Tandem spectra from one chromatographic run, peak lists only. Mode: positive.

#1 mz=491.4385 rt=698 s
95.0852:14 187.0379:15 226.9493:14 243.9575:14 270.3347:14 327.0243:18 352.7953:14 353.2627:14 355.0229:14 362.9563:15 378.8189:12 421.1492:13 424.9806:12 443.4167:14 447.7858:16 451.2880:12 451.4120:23 452.4118:16 453.3318:25 462.4384:12 471.8049:12 472.8040:18 477.4456:12 487.6842:14 488.3349:23 488.4184:14 489.3128:23 491.4437:100

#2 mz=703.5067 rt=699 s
136.0341:8 158.9632:31 226.9511:62 227.9516:9 345.1812:8 362.9254:22 363.9248:8 371.1460:7 428.2730:8 430.9138:81 431.9138:11 432.9096:9 479.2654:14 480.2724:8 498.9020:9 500.9134:7 522.5941:7 591.3938:25 592.3920:15 593.4037:16 669.4780:8 699.4842:15 699.9919:20 700.4971:7 700.9935:7 701.3931:10 701.5665:12 703.5078:100

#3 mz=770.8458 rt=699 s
108.0822:10 156.1012:9 158.9653:19 205.0819:10 226.9499:100 228.9550:16 237.2404:12 244.1658:11 263.2516:9 271.9830:11 291.1866:9 363.9279:9 408.8127:9 430.9134:20 431.9135:10 473.8517:11 498.8929:42 566.8860:19 591.3887:9 632.5656:9 634.8750:14 635.8821:13 702.8534:15 703.5165:13 717.5721:12 728.9883:11 768.6198:14 770.8455:22

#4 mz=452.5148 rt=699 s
131.9659:4 148.9251:5 184.9074:8 187.0366:10 215.2541:5 226.9528:9 257.3055:5 260.1064:5 261.0155:5 284.8129:5 328.3643:5 350.3585:6 352.0554:6 352.1861:5 371.1652:6 371.2035:7 373.1308:5 385.2408:6 411.0087:6 413.2609:4 419.3784:5 433.4325:6 437.4857:5 450.3134:5 450.4005:6 450.4881:5 450.7342:9 452.5184:100

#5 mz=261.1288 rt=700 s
129.0309:7 221.1155:6 253.9041:5 258.2800:7 259.1090:5 261.1300:100

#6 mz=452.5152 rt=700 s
119.0869:11 158.9661:8 172.8960:8 188.9889:11 211.0035:8 212.2426:10 218.9163:8 226.2437:8 226.9537:7 229.2742:7 242.2910:8 259.0161:8 272.1733:8 306.2048:9 353.3223:9 368.9790:8 383.2238:7 450.7593:8 452.5201:100

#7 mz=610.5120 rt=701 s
132.9874:8 135.0031:4 158.9661:7 195.0947:5 200.9560:5 218.1278:4 226.9510:12 268.8608:4 268.9652:4 282.3127:8 283.3181:5 289.1618:5 302.9781:5 315.0117:5 404.9127:4 444.9347:5 447.9118:4 474.9395:5 510.8366:5 526.8289:4 540.3580:6 544.4684:5 547.5111:4 575.4823:4 575.8547:4 608.6669:7 608.8610:5 610.5167:100

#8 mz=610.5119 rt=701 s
194.1201:2 226.9519:4 228.8193:3 268.9325:2 268.9716:2 282.3310:2 283.2636:2 306.9120:2 321.8763:2 336.9258:2 394.6960:2 404.9174:3 405.9204:2 406.1891:2 406.9435:2 474.9480:2 498.9507:2 521.5762:2 547.5064:4 583.8576:2 597.2685:2 607.4498:3 608.2740:2 608.4239:3 608.4790:2 608.5436:3 608.6680:5 610.5159:100

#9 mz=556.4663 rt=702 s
136.1223:5 158.9585:4 216.9243:4 226.9509:15 255.9185:4 285.9658:4 352.8920:5 368.8756:5 374.3040:4 383.3951:4 414.2343:5 464.5315:4 471.4587:5 474.2239:4 480.3936:4 498.2819:7 511.3493:4 526.3035:4 539.4514:4 552.6357:4 553.3713:5 553.5385:4 553.6013:3 553.8769:7 554.3826:19 554.6099:5 556.4698:100

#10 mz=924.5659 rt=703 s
151.0771:3 226.9519:11 263.9007:3 334.1519:3 362.9349:4 376.3239:3 430.9134:4 448.3621:3 504.2498:3 546.0532:4 565.9623:5 583.8619:3 651.8752:3 790.0012:7 790.4965:3 820.3708:3 904.5757:4 906.5656:7 907.5553:4 908.5635:6 920.5276:4 920.5730:7 921.5840:6 922.0090:100 922.1142:5 922.5445:7 923.0139:17 924.5625:8

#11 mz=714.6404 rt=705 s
158.9257:8 158.9648:18 181.0468:9 195.1444:9 209.1226:9 226.9548:18 227.9529:9 309.9840:9 320.8343:14 329.2371:9 341.2320:10 414.2946:9 420.2054:9 445.3918:8 494.5633:9 510.9349:11 519.2365:9 562.4133:11 579.3455:8 631.5537:11 649.4365:14 650.5294:16 658.6351:11 700.7604:9 708.9023:9 711.4320:15 712.3719:9 714.6430:100

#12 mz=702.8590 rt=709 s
55.0276:11 127.8311:9 147.0947:10 156.9901:9 158.9623:22 184.9778:9 226.9508:84 265.9775:9 294.9402:26 362.9294:20 430.9098:100 431.9214:9 432.9191:9 467.3586:10 498.9025:16 500.9223:10 504.7915:11 535.4648:27 536.4661:19 566.8880:9 634.5142:11 647.5492:9 666.3301:9 669.4682:11 669.9692:9 698.9896:19 699.4812:30 699.9847:11

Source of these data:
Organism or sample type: Cyanobacteria
MS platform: maXis
Study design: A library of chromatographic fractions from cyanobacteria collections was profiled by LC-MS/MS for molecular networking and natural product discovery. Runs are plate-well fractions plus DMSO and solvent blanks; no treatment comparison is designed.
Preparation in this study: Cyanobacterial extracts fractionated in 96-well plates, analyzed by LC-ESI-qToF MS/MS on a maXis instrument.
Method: LC-ESI-qToF MS/MS, maXis
Project: Cyanobacteria
Accession: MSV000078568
